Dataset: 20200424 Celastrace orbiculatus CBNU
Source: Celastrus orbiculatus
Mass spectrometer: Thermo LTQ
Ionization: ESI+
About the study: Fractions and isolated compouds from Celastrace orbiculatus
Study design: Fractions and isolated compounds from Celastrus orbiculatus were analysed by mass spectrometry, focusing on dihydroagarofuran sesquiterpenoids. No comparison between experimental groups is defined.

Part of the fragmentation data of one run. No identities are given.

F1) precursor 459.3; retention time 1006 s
Product m/z | 133.0 | 175.0 | 177.0 | 219.0 | 221.1 | 223.1 | 239.2 | 265.2 | 267.3 | 283.2 | 309.2 | 327.3 | 353.2 | 371.4 | 397.3 | 415.4 | 441.4
I | 64.4 | 11.3 | 100.0 | 7.4 | 58.3 | 4.6 | 10.1 | 46.4 | 6.0 | 11.6 | 37.1 | 21.7 | 30.3 | 70.0 | 8.8 | 66.6 | 26.0

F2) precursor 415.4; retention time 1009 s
Product m/z | 130.9 | 133.0 | 175.0 | 177.0 | 221.0 | 223.1 | 239.1 | 265.1 | 283.2 | 309.2 | 327.3 | 353.2 | 371.3 | 397.3
I | 5.0 | 100.0 | 7.8 | 81.2 | 46.7 | 4.7 | 10.1 | 35.4 | 13.9 | 37.3 | 60.2 | 6.3 | 57.3 | 14.6

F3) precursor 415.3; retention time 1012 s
Product m/z | 133.0 | 175.1 | 177.0 | 221.1 | 223.2 | 239.1 | 265.2 | 283.3 | 309.2 | 327.2 | 353.3 | 371.4 | 397.3
I | 100.0 | 8.5 | 78.4 | 44.3 | 5.6 | 11.2 | 28.9 | 16.5 | 33.7 | 61.0 | 10.6 | 50.1 | 24.7

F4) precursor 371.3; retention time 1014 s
Product m/z | 133.0 | 177.0 | 221.1 | 239.1 | 265.2 | 283.2 | 309.2 | 327.3 | 353.3
I | 100.0 | 85.9 | 28.4 | 6.6 | 26.1 | 44.1 | 5.6 | 37.3 | 18.2

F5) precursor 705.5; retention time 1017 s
Product m/z | 235.1 | 247.2 | 261.1 | 279.2 | 291.3 | 299.4 | 305.2 | 309.3 | 335.2 | 397.3 | 441.3 | 469.3 | 485.4 | 491.5 | 573.4 | 579.5 | 617.6 | 661.4
I | 11.8 | 22.2 | 10.3 | 16.6 | 100.0 | 16.9 | 10.3 | 20.8 | 32.5 | 15.3 | 9.3 | 9.2 | 13.8 | 18.1 | 11.4 | 27.9 | 22.1 | 38.7

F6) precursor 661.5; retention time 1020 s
Product m/z | 221.1 | 235.2 | 247.3 | 255.2 | 265.2 | 279.3 | 291.3 | 299.3 | 309.2 | 317.3 | 335.3 | 343.2 | 353.2 | 469.3 | 529.5 | 535.4 | 573.5 | 617.6
I | 7.6 | 9.7 | 19.7 | 8.6 | 8.2 | 6.1 | 100.0 | 9.1 | 8.1 | 7.3 | 21.6 | 9.9 | 8.1 | 5.3 | 12.0 | 24.4 | 16.7 | 20.7

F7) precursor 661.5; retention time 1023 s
Product m/z | 221.1 | 235.1 | 247.2 | 265.1 | 279.2 | 291.3 | 299.1 | 309.1 | 317.2 | 323.2 | 335.3 | 343.3 | 441.3 | 447.5 | 529.4 | 535.5 | 573.5 | 617.6
I | 9.7 | 10.7 | 17.9 | 8.3 | 8.3 | 100.0 | 11.6 | 13.2 | 16.4 | 8.3 | 33.0 | 8.9 | 6.9 | 6.5 | 11.9 | 26.8 | 30.5 | 37.9

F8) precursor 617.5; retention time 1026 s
Product m/z | 221.1 | 235.1 | 247.2 | 255.3 | 265.1 | 279.2 | 291.3 | 299.2 | 317.3 | 335.3 | 353.4 | 385.3 | 397.4 | 403.3 | 447.4 | 491.4 | 529.4 | 573.5
I | 9.5 | 11.4 | 27.8 | 8.5 | 7.5 | 10.1 | 100.0 | 17.5 | 17.6 | 66.9 | 8.4 | 8.6 | 7.5 | 11.2 | 7.6 | 43.6 | 28.8 | 28.3

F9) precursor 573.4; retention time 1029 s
Product m/z | 177.0 | 209.1 | 221.1 | 235.2 | 247.3 | 255.2 | 265.0 | 273.2 | 279.1 | 291.3 | 317.3 | 335.3 | 343.4 | 359.3 | 379.0 | 447.4 | 485.4 | 529.4
I | 10.4 | 5.3 | 5.8 | 10.5 | 11.0 | 12.1 | 4.6 | 4.5 | 7.5 | 100.0 | 9.0 | 24.2 | 4.3 | 11.6 | 4.6 | 48.9 | 18.6 | 16.6

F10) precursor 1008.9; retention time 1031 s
Product m/z | 331.3 | 429.4 | 431.4 | 443.3 | 449.4 | 497.5 | 515.5 | 531.5 | 595.6 | 603.5 | 615.5 | 621.5 | 639.5 | 657.6 | 727.7 | 923.8 | 941.7 | 959.8
I | 5.3 | 6.9 | 5.3 | 7.5 | 49.3 | 4.2 | 7.4 | 5.8 | 5.7 | 6.9 | 4.5 | 44.8 | 83.3 | 100.0 | 50.4 | 61.6 | 86.4 | 11.5

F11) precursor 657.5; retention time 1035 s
Product m/z | 293.2 | 319.3 | 429.5 | 443.3 | 449.4 | 487.5 | 513.4 | 547.4 | 595.8 | 613.6 | 621.5 | 639.5
I | 5.4 | 6.2 | 11.6 | 7.4 | 15.6 | 4.7 | 6.0 | 5.3 | 5.7 | 5.3 | 21.5 | 100.0

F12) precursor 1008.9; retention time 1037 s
Product m/z | 331.3 | 425.5 | 429.4 | 431.4 | 443.4 | 449.4 | 515.4 | 531.5 | 595.5 | 603.5 | 621.5 | 639.6 | 657.6 | 671.5 | 727.7 | 923.7 | 941.7 | 959.8
I | 5.2 | 4.7 | 6.6 | 6.7 | 8.2 | 50.9 | 9.8 | 5.9 | 7.6 | 5.7 | 46.3 | 88.4 | 100.0 | 6.8 | 48.8 | 70.9 | 91.6 | 11.7

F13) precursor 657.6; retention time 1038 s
Product m/z | 323.1 | 411.4 | 425.3 | 429.4 | 443.5 | 449.4 | 469.4 | 495.4 | 595.6 | 603.7 | 613.6 | 621.6 | 639.7
I | 4.0 | 4.3 | 6.1 | 13.9 | 13.6 | 5.0 | 8.1 | 4.3 | 5.8 | 6.1 | 5.9 | 11.2 | 100.0

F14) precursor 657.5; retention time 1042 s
Product m/z | 425.5 | 429.4 | 443.5 | 449.3 | 565.6 | 603.7 | 613.6 | 621.6 | 639.6
I | 5.5 | 8.9 | 11.1 | 7.7 | 4.2 | 4.7 | 4.2 | 19.4 | 100.0

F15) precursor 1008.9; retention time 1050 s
Product m/z | 331.2 | 413.4 | 429.4 | 431.4 | 443.4 | 449.3 | 515.4 | 531.5 | 603.6 | 621.6 | 639.5 | 657.5 | 671.6 | 727.6 | 905.9 | 923.7 | 941.8 | 959.8
I | 5.3 | 4.8 | 5.0 | 7.4 | 7.5 | 48.4 | 6.9 | 7.6 | 6.4 | 40.0 | 87.3 | 100.0 | 5.0 | 48.1 | 4.3 | 67.8 | 94.2 | 12.7

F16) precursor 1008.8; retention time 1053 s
Product m/z | 425.5 | 429.5 | 431.4 | 443.4 | 449.4 | 515.5 | 531.4 | 595.6 | 603.6 | 621.5 | 639.5 | 657.5 | 671.5 | 727.6 | 905.8 | 923.7 | 941.7 | 959.8
I | 5.7 | 5.3 | 5.3 | 6.9 | 42.7 | 8.1 | 5.5 | 4.8 | 6.8 | 44.0 | 82.2 | 100.0 | 4.7 | 43.8 | 5.0 | 61.3 | 82.2 | 7.3

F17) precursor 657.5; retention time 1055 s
Product m/z | 289.2 | 301.3 | 319.0 | 329.2 | 425.5 | 443.5 | 449.5 | 451.4 | 469.5 | 477.3 | 487.5 | 513.5 | 531.8 | 533.4 | 547.5 | 595.6 | 621.6 | 639.6
I | 5.4 | 5.0 | 6.1 | 4.6 | 6.9 | 8.5 | 10.1 | 7.0 | 7.5 | 4.4 | 5.7 | 10.5 | 5.5 | 4.2 | 4.5 | 7.2 | 20.3 | 100.0

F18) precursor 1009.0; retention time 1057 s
Product m/z | 429.4 | 431.3 | 443.5 | 449.3 | 497.5 | 513.5 | 515.3 | 531.4 | 603.6 | 621.6 | 639.5 | 657.5 | 671.5 | 727.6 | 923.7 | 941.2 | 941.8 | 959.8
I | 7.2 | 5.2 | 5.9 | 45.1 | 5.2 | 5.0 | 7.8 | 6.2 | 7.6 | 43.0 | 85.2 | 100.0 | 5.4 | 49.4 | 68.8 | 8.1 | 81.1 | 11.0

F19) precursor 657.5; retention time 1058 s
Product m/z | 229.3 | 331.4 | 375.4 | 411.6 | 429.4 | 443.4 | 449.3 | 459.5 | 513.4 | 531.4 | 595.6 | 613.6 | 621.6 | 639.6
I | 4.5 | 5.9 | 4.8 | 5.2 | 6.8 | 5.3 | 11.1 | 5.8 | 6.1 | 6.0 | 6.8 | 12.8 | 24.0 | 100.0

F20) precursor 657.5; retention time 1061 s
Product m/z | 299.0 | 319.2 | 343.2 | 389.5 | 425.3 | 429.4 | 443.4 | 449.4 | 565.6 | 595.6 | 621.6 | 639.5
I | 5.1 | 5.1 | 4.2 | 6.4 | 8.3 | 5.3 | 12.5 | 7.8 | 5.7 | 9.7 | 14.7 | 100.0

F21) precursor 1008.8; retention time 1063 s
Product m/z | 331.3 | 429.4 | 443.3 | 449.3 | 513.4 | 515.4 | 531.4 | 595.6 | 603.5 | 615.4 | 621.6 | 639.6 | 657.5 | 671.6 | 727.6 | 923.8 | 941.7 | 959.7
I | 5.2 | 7.5 | 6.0 | 49.9 | 5.2 | 9.2 | 7.1 | 5.6 | 5.4 | 5.1 | 43.4 | 85.3 | 100.0 | 5.4 | 54.2 | 73.2 | 90.3 | 9.1

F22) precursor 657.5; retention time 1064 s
Product m/z | 319.3 | 331.3 | 389.4 | 425.4 | 443.4 | 449.3 | 455.4 | 513.4 | 595.5 | 603.6 | 613.6 | 621.5 | 639.6
I | 4.5 | 5.5 | 4.9 | 7.7 | 13.9 | 7.1 | 6.8 | 4.9 | 8.0 | 4.5 | 7.6 | 15.3 | 100.0

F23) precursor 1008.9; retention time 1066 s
Product m/z | 331.3 | 425.5 | 431.3 | 443.4 | 449.3 | 497.5 | 515.4 | 531.5 | 595.6 | 603.5 | 621.6 | 639.5 | 657.5 | 727.7 | 923.7 | 941.1 | 941.8 | 959.7
I | 6.1 | 6.9 | 9.1 | 6.9 | 47.2 | 4.9 | 10.5 | 5.4 | 5.6 | 7.4 | 36.5 | 82.1 | 100.0 | 47.8 | 68.1 | 5.7 | 89.3 | 7.7

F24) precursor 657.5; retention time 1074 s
Product m/z | 371.3 | 425.4 | 429.4 | 431.5 | 443.4 | 449.3 | 469.5 | 497.5 | 577.5 | 595.5 | 613.7 | 621.7 | 639.6
I | 4.4 | 10.6 | 6.1 | 6.4 | 4.2 | 9.8 | 13.0 | 4.3 | 4.8 | 8.1 | 5.1 | 13.6 | 100.0

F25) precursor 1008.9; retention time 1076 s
Product m/z | 331.4 | 425.5 | 429.4 | 431.4 | 443.5 | 449.4 | 515.3 | 531.4 | 595.6 | 603.6 | 621.6 | 639.5 | 657.5 | 671.6 | 727.6 | 923.8 | 941.8 | 959.7
I | 4.0 | 5.0 | 5.8 | 7.3 | 8.5 | 52.2 | 6.2 | 5.9 | 5.0 | 7.6 | 39.4 | 84.0 | 100.0 | 5.0 | 47.2 | 63.9 | 89.6 | 10.2

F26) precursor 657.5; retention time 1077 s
Product m/z | 249.4 | 307.2 | 429.4 | 449.3 | 487.6 | 513.5 | 621.7 | 639.6
I | 4.4 | 4.4 | 4.9 | 8.7 | 6.4 | 14.0 | 20.8 | 100.0

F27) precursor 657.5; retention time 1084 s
Product m/z | 265.3 | 319.3 | 371.4 | 393.5 | 411.2 | 425.5 | 429.4 | 443.4 | 449.4 | 469.6 | 513.7 | 577.5 | 603.6 | 621.6 | 639.6
I | 4.7 | 6.5 | 4.9 | 5.6 | 4.8 | 7.6 | 7.7 | 7.2 | 23.4 | 5.4 | 5.9 | 4.2 | 4.9 | 14.6 | 100.0

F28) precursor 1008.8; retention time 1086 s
Product m/z | 331.3 | 389.4 | 429.3 | 431.3 | 443.5 | 449.4 | 497.5 | 515.3 | 531.5 | 595.6 | 603.6 | 621.6 | 639.5 | 657.5 | 727.6 | 923.7 | 941.7 | 959.8
I | 4.3 | 4.1 | 7.0 | 4.5 | 9.0 | 47.3 | 4.5 | 6.5 | 8.5 | 4.3 | 9.1 | 40.7 | 94.6 | 100.0 | 52.6 | 71.1 | 93.8 | 12.6

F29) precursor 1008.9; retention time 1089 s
Product m/z | 429.4 | 431.4 | 443.4 | 449.4 | 497.4 | 515.4 | 531.4 | 595.7 | 603.6 | 621.6 | 639.5 | 657.5 | 671.5 | 727.7 | 745.7 | 923.7 | 941.8 | 959.9
I | 4.4 | 5.1 | 5.1 | 43.0 | 4.7 | 9.9 | 4.6 | 4.7 | 6.3 | 41.7 | 78.8 | 100.0 | 5.1 | 44.4 | 4.7 | 63.3 | 85.9 | 5.5

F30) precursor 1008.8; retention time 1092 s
Product m/z | 331.3 | 425.4 | 429.3 | 431.3 | 443.5 | 449.4 | 497.5 | 515.4 | 531.4 | 595.6 | 603.6 | 621.5 | 639.5 | 657.6 | 727.6 | 923.7 | 941.7 | 959.8
I | 6.0 | 5.2 | 4.5 | 6.1 | 5.6 | 46.6 | 5.3 | 7.5 | 6.4 | 5.7 | 6.5 | 46.0 | 79.1 | 100.0 | 48.3 | 67.2 | 86.1 | 9.5

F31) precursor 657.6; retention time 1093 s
Product m/z | 269.3 | 319.4 | 329.2 | 425.5 | 429.5 | 443.4 | 449.5 | 469.4 | 513.6 | 577.7 | 595.7 | 613.6 | 621.7 | 639.5
I | 4.2 | 4.0 | 4.4 | 8.5 | 5.6 | 10.9 | 12.9 | 4.2 | 5.0 | 5.2 | 9.4 | 7.0 | 17.6 | 100.0

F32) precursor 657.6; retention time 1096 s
Product m/z | 275.2 | 429.6 | 443.4 | 449.5 | 469.5 | 487.5 | 495.4 | 513.5 | 565.5 | 595.7 | 603.6 | 621.6 | 639.6
I | 4.3 | 4.3 | 6.8 | 10.4 | 11.5 | 8.3 | 4.3 | 5.3 | 6.1 | 6.5 | 4.7 | 16.6 | 100.0

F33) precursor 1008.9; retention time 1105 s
Product m/z | 331.3 | 425.4 | 429.3 | 443.4 | 449.4 | 497.3 | 515.4 | 531.4 | 577.6 | 595.6 | 603.6 | 621.5 | 639.5 | 657.6 | 727.6 | 923.8 | 941.7 | 959.7
I | 5.1 | 6.1 | 6.4 | 6.7 | 44.9 | 5.5 | 8.6 | 8.8 | 5.2 | 6.5 | 8.8 | 39.6 | 85.9 | 100.0 | 51.7 | 67.6 | 91.7 | 10.8

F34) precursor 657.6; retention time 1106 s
Product m/z | 249.1 | 331.2 | 387.4 | 425.7 | 429.3 | 443.5 | 449.4 | 595.6 | 613.7 | 621.5 | 639.6
I | 4.3 | 4.1 | 4.4 | 4.2 | 5.6 | 8.6 | 11.1 | 6.7 | 6.1 | 14.9 | 100.0

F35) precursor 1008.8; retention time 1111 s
Product m/z | 413.4 | 429.5 | 431.4 | 443.4 | 449.4 | 497.4 | 513.4 | 515.4 | 595.5 | 603.6 | 621.5 | 639.5 | 657.6 | 727.1 | 727.7 | 923.8 | 941.7 | 959.8
I | 4.7 | 4.8 | 8.1 | 5.5 | 52.0 | 6.2 | 4.8 | 10.9 | 6.1 | 6.1 | 47.6 | 99.2 | 100.0 | 6.7 | 44.3 | 66.2 | 91.4 | 9.4

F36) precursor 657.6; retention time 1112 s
Product m/z | 273.3 | 389.4 | 425.6 | 429.4 | 443.4 | 449.5 | 469.5 | 515.4 | 561.6 | 613.6 | 621.5 | 639.5
I | 4.6 | 5.7 | 5.4 | 13.4 | 19.7 | 6.3 | 5.3 | 4.9 | 5.8 | 7.6 | 28.0 | 100.0

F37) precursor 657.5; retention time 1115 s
Product m/z | 291.3 | 323.2 | 429.5 | 433.3 | 443.5 | 449.6 | 451.3 | 469.4 | 515.7 | 531.5 | 559.2 | 595.5 | 603.5 | 613.7 | 621.4 | 639.6
I | 7.1 | 5.7 | 6.4 | 5.1 | 5.6 | 5.3 | 4.7 | 13.6 | 4.8 | 5.1 | 5.6 | 10.8 | 5.8 | 7.9 | 13.1 | 100.0

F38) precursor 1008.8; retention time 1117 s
Product m/z | 405.4 | 425.5 | 429.4 | 443.5 | 449.4 | 515.5 | 531.5 | 595.7 | 603.6 | 621.5 | 639.6 | 657.6 | 671.6 | 727.6 | 923.2 | 923.9 | 941.7 | 959.8
I | 4.5 | 5.8 | 5.7 | 7.0 | 42.0 | 7.9 | 6.9 | 5.2 | 6.0 | 44.1 | 84.6 | 100.0 | 4.9 | 50.5 | 6.3 | 57.8 | 90.9 | 8.3

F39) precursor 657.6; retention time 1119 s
Product m/z | 405.4 | 425.5 | 443.4 | 449.0 | 469.5 | 513.4 | 515.6 | 621.5 | 639.6
I | 7.0 | 6.1 | 11.7 | 4.0 | 4.7 | 8.9 | 4.4 | 22.1 | 100.0

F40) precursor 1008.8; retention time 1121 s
Product m/z | 429.4 | 431.5 | 443.4 | 449.4 | 497.4 | 515.4 | 531.4 | 595.6 | 603.6 | 621.6 | 639.5 | 657.5 | 671.6 | 727.6 | 905.8 | 923.8 | 941.7 | 960.0
I | 6.4 | 6.7 | 8.2 | 52.0 | 5.9 | 10.2 | 5.8 | 8.8 | 9.3 | 47.9 | 95.7 | 100.0 | 6.2 | 50.9 | 6.1 | 75.3 | 98.3 | 11.1

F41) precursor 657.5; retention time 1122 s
Product m/z | 247.2 | 307.5 | 341.1 | 347.4 | 405.5 | 425.4 | 427.5 | 429.3 | 443.5 | 449.4 | 451.7 | 455.5 | 469.5 | 577.7 | 595.5 | 613.5 | 621.6 | 639.6
I | 7.5 | 4.9 | 4.9 | 4.3 | 5.0 | 9.2 | 7.5 | 13.9 | 14.2 | 8.9 | 10.0 | 4.9 | 4.6 | 12.8 | 6.1 | 11.7 | 16.3 | 100.0

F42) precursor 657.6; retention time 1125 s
Product m/z | 425.4 | 443.4 | 449.6 | 595.7 | 603.5 | 621.7 | 639.6
I | 4.9 | 5.6 | 12.3 | 5.0 | 7.1 | 12.8 | 100.0

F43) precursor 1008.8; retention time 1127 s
Product m/z | 389.4 | 425.3 | 429.4 | 431.4 | 443.5 | 449.4 | 513.5 | 515.5 | 531.5 | 595.5 | 603.6 | 621.6 | 639.5 | 657.6 | 727.8 | 923.7 | 941.8 | 959.7
I | 4.6 | 6.9 | 8.0 | 6.2 | 5.5 | 43.8 | 5.6 | 7.0 | 4.3 | 4.7 | 6.4 | 44.3 | 82.6 | 100.0 | 43.2 | 61.3 | 80.7 | 11.2

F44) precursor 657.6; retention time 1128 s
Product m/z | 425.6 | 429.4 | 443.4 | 449.5 | 469.5 | 565.6 | 595.6 | 613.5 | 621.7 | 639.6
I | 6.2 | 10.4 | 5.9 | 8.0 | 4.3 | 4.9 | 5.2 | 6.5 | 19.0 | 100.0

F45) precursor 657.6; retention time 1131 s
Product m/z | 253.0 | 313.2 | 329.3 | 389.4 | 399.6 | 425.6 | 443.3 | 449.4 | 463.4 | 469.5 | 513.4 | 515.2 | 595.7 | 613.7 | 621.6 | 639.6
I | 4.9 | 6.6 | 10.3 | 6.9 | 5.3 | 7.6 | 8.7 | 24.3 | 6.5 | 9.5 | 7.2 | 7.4 | 5.3 | 4.2 | 14.3 | 100.0

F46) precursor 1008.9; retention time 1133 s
Product m/z | 331.3 | 389.3 | 429.4 | 431.3 | 443.5 | 449.4 | 513.5 | 515.4 | 531.4 | 603.6 | 621.6 | 639.6 | 657.6 | 727.7 | 905.8 | 923.8 | 941.7 | 959.8
I | 6.0 | 5.4 | 7.4 | 6.1 | 6.6 | 46.9 | 6.1 | 8.6 | 6.1 | 6.3 | 39.5 | 91.7 | 100.0 | 45.3 | 5.2 | 78.3 | 90.3 | 11.6

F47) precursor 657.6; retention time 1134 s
Product m/z | 389.4 | 425.6 | 429.4 | 433.3 | 443.2 | 449.4 | 469.6 | 487.5 | 579.7 | 595.5 | 621.6 | 639.6
I | 4.1 | 4.3 | 13.4 | 4.9 | 8.6 | 7.7 | 5.8 | 5.7 | 6.2 | 7.9 | 16.3 | 100.0

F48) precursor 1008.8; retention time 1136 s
Product m/z | 331.4 | 425.5 | 429.4 | 431.4 | 443.5 | 449.3 | 513.5 | 515.6 | 531.5 | 595.6 | 603.6 | 621.5 | 639.6 | 657.5 | 727.6 | 923.7 | 941.8 | 959.8
I | 6.3 | 4.6 | 6.5 | 7.0 | 10.5 | 50.6 | 4.3 | 9.1 | 7.2 | 5.9 | 5.6 | 45.7 | 86.7 | 100.0 | 55.9 | 68.8 | 91.7 | 10.3

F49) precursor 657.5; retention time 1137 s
Product m/z | 319.2 | 425.5 | 429.3 | 443.4 | 449.3 | 469.5 | 471.6 | 531.5 | 595.6 | 621.6 | 639.6
I | 6.2 | 4.4 | 7.6 | 9.3 | 11.1 | 5.5 | 5.3 | 4.6 | 8.1 | 19.2 | 100.0

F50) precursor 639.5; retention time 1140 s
Product m/z | 331.3 | 355.5 | 371.5 | 411.3 | 425.5 | 451.4 | 455.4 | 469.5 | 515.3 | 577.8 | 585.6 | 595.5 | 603.5 | 621.5
I | 5.4 | 4.1 | 7.2 | 5.1 | 7.0 | 5.1 | 6.3 | 11.9 | 5.6 | 9.3 | 7.3 | 25.9 | 11.3 | 100.0

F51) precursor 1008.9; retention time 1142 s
Product m/z | 331.3 | 429.4 | 431.4 | 443.4 | 449.3 | 497.4 | 515.3 | 531.4 | 603.5 | 621.6 | 639.5 | 657.5 | 671.7 | 727.6 | 905.7 | 923.8 | 941.8 | 959.9
I | 4.6 | 8.1 | 8.3 | 7.9 | 44.6 | 8.6 | 8.7 | 4.9 | 4.9 | 40.2 | 87.9 | 100.0 | 5.4 | 45.7 | 4.7 | 67.3 | 86.2 | 11.8

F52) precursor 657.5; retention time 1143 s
Product m/z | 389.3 | 425.3 | 429.5 | 443.5 | 449.4 | 561.6 | 595.7 | 613.5 | 621.5 | 639.6
I | 5.6 | 7.5 | 7.0 | 6.5 | 11.9 | 10.2 | 7.9 | 8.7 | 20.8 | 100.0

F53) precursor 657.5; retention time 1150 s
Product m/z | 305.2 | 425.5 | 429.4 | 443.5 | 449.4 | 475.5 | 487.4 | 531.5 | 579.4 | 595.5 | 613.6 | 621.6 | 639.5
I | 5.5 | 6.1 | 7.0 | 10.4 | 11.5 | 4.1 | 4.2 | 7.5 | 4.3 | 13.0 | 8.3 | 12.9 | 100.0

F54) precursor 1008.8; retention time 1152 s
Product m/z | 425.4 | 429.4 | 431.4 | 443.4 | 449.4 | 513.4 | 515.4 | 531.5 | 603.6 | 621.6 | 639.5 | 657.6 | 727.6 | 745.7 | 923.8 | 941.2 | 941.8 | 959.8
I | 5.1 | 6.4 | 6.5 | 7.2 | 37.5 | 5.0 | 8.6 | 4.5 | 6.1 | 42.3 | 88.9 | 100.0 | 45.5 | 5.3 | 57.5 | 9.7 | 79.7 | 8.9

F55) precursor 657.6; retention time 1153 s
Product m/z | 223.2 | 275.3 | 321.1 | 330.7 | 353.3 | 389.5 | 425.4 | 443.5 | 449.4 | 469.5 | 513.4 | 531.4 | 595.7 | 603.5 | 613.7 | 621.6 | 639.6
I | 4.8 | 5.9 | 4.3 | 6.6 | 4.1 | 5.2 | 4.2 | 19.3 | 6.2 | 6.5 | 4.5 | 5.2 | 7.5 | 5.8 | 15.3 | 23.9 | 100.0

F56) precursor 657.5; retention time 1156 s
Product m/z | 269.2 | 315.1 | 425.4 | 429.5 | 443.5 | 449.4 | 469.5 | 595.7 | 603.6 | 613.7 | 621.5 | 639.6
I | 4.5 | 4.4 | 12.6 | 4.1 | 11.9 | 9.2 | 6.7 | 7.9 | 5.2 | 5.7 | 19.3 | 100.0

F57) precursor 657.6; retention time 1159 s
Product m/z | 301.2 | 397.6 | 411.3 | 429.5 | 431.4 | 443.5 | 449.4 | 451.4 | 469.3 | 473.8 | 487.5 | 531.6 | 543.5 | 595.5 | 603.5 | 613.5 | 621.5 | 639.7
I | 5.2 | 4.6 | 6.1 | 4.6 | 5.0 | 17.4 | 15.1 | 4.5 | 7.5 | 5.0 | 5.4 | 4.2 | 4.8 | 6.7 | 6.5 | 11.4 | 12.5 | 100.0

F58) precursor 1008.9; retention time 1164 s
Product m/z | 331.3 | 429.3 | 431.4 | 443.5 | 449.4 | 497.5 | 515.4 | 531.4 | 595.6 | 603.5 | 615.5 | 621.6 | 639.6 | 657.5 | 727.7 | 923.7 | 941.7 | 959.8
I | 5.5 | 5.0 | 8.1 | 8.0 | 44.8 | 4.0 | 5.9 | 5.8 | 5.2 | 6.0 | 4.0 | 42.2 | 80.1 | 100.0 | 47.4 | 71.3 | 83.9 | 10.1

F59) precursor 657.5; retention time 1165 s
Product m/z | 425.5 | 429.5 | 443.4 | 449.3 | 469.4 | 513.6 | 595.6 | 613.6 | 621.6 | 639.6
I | 6.8 | 5.6 | 6.8 | 15.5 | 4.1 | 7.0 | 10.4 | 9.7 | 17.2 | 100.0

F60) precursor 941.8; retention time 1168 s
Product m/z | 425.5 | 497.5 | 621.7 | 639.5 | 657.7 | 727.6 | 923.8
I | 4.6 | 4.1 | 7.5 | 17.4 | 11.2 | 36.9 | 100.0
